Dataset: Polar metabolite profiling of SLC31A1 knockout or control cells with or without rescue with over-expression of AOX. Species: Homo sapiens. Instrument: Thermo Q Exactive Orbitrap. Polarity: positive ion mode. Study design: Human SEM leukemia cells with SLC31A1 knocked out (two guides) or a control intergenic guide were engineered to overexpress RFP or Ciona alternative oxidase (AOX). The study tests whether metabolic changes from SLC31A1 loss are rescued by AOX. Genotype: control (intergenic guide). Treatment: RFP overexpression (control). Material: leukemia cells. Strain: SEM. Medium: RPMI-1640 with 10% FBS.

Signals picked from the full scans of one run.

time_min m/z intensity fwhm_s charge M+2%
11.93 373.015 3.2e4 18 - -
11.93 304.023 3.1e4 15 - -
11.93 403.047 3.0e4 11 - -
11.93 193.134 2.6e4 246 - -
11.95 188.176 2.9e5 69 1 -
11.95 357.042 2.2e5 21 1 -
11.95 993.702 1.2e5 37 - -
11.95 269.029 4.9e4 26 - -
11.95 567.116 3.8e4 86 - -
11.95 345.050 3.7e4 23 - -
11.95 320.000 3.1e4 15 - -
11.95 595.111 3.0e4 34 - -
11.95 166.086 2.6e4 309 - -
11.95 491.103 2.5e4 74 - -
11.95 464.101 2.2e4 11 - -
11.98 398.994 1.1e5 18 - -
11.98 427.107 5.4e4 49 - -
11.98 341.002 4.4e4 23 - -
11.98 607.111 4.3e4 23 - -
11.98 379.024 4.2e4 29 - -
11.98 271.006 3.1e4 8 - -
11.98 368.080 2.5e4 29 - -
11.98 399.053 2.4e4 15 - -
11.98 129.139 2.4e4 9 - -
11.98 118.065 2.2e4 9 - -
11.98 177.160 2.2e4 18 - -
12.00 292.988 4.1e4 14 - -
12.00 315.033 3.4e4 21 - -
12.00 521.075 3.3e4 86 - -
12.03 488.124 1.5e5 92 1 -
12.03 606.083 8.0e4 14 - -
12.03 830.587 6.3e4 31 - -
12.03 621.564 6.1e4 24 - -
12.03 618.146 4.5e4 52 - -
12.03 266.050 4.2e4 14 - -
12.03 646.141 3.6e4 68 - -
12.03 240.142 3.4e4 348 - -
12.03 473.090 3.3e4 55 - -
12.03 318.052 3.2e4 32 - -
12.03 546.130 2.9e4 21 - -
12.03 505.118 2.5e4 23 - -
12.03 206.067 2.5e4 239 - -
12.03 623.102 2.4e4 8 - -
12.03 457.095 2.3e4 18 - -
12.05 709.929 2.5e5 34 - -
12.05 993.501 1.1e5 26 - -
12.05 493.079 8.1e4 86 - -
12.05 710.502 7.1e4 38 - -
12.05 523.129 3.1e4 26 - -
12.05 536.007 2.8e4 8 - -
12.05 536.125 2.3e4 12 - -
12.08 455.102 9.9e4 67 - -
12.08 342.042 4.6e4 37 - -
12.08 554.132 3.4e4 78 - -
12.08 493.059 3.1e4 24 - -
12.08 546.989 2.8e4 20 - -
12.08 732.179 2.5e4 43 - -
12.08 451.071 2.3e4 9 - -
12.08 512.104 2.1e4 12 - -
12.11 483.991 1.8e5 20 1 -
12.11 427.025 7.6e4 15 - -
12.11 828.753 6.0e4 26 - -
12.11 621.188 5.8e4 23 - -
12.11 445.058 5.4e4 69 - -
12.11 383.060 5.2e4 18 - -
12.11 721.502 2.5e4 49 - -
12.11 404.080 2.2e4 12 - -
12.11 147.055 2.2e4 29 - -
12.11 374.091 2.1e4 12 - -
12.13 399.091 3.3e5 14 - -
12.13 382.077 2.4e5 15 1 -
12.13 709.643 8.2e4 24 - -
12.13 458.113 7.7e4 113 - -
12.13 347.040 3.9e4 9 - -
12.13 397.097 3.9e4 25 - -
12.13 334.076 2.7e4 25 - -
12.13 202.108 2.4e4 26 - -
12.13 97.991 2.4e4 29 - -
12.16 405.043 2.9e5 17 1 -
12.16 404.047 8.2e4 15 - -
12.16 381.081 6.5e4 17 - -
12.16 365.050 4.0e4 12 - -
12.16 387.033 3.9e4 18 - -
12.16 421.018 3.2e4 15 - -
12.16 337.087 2.5e4 17 - -
12.16 380.117 2.4e4 17 - -
12.16 287.039 2.3e4 17 - -
12.18 306.092 3.2e5 11 1 -
12.18 463.071 2.0e5 18 1 -
12.18 485.053 1.9e5 17 1 -
12.18 328.074 1.1e5 12 - -
12.18 710.359 1.0e5 46 - -
12.18 505.958 5.3e4 23 - -
12.18 621.439 5.0e4 44 - -
12.18 508.129 4.2e4 18 - -
12.18 207.124 2.9e4 131 - -
12.18 559.089 2.4e4 60 - -
12.18 377.010 2.2e4 11 - -
12.18 168.066 2.2e4 17 - -
12.18 542.116 2.1e4 12 - -
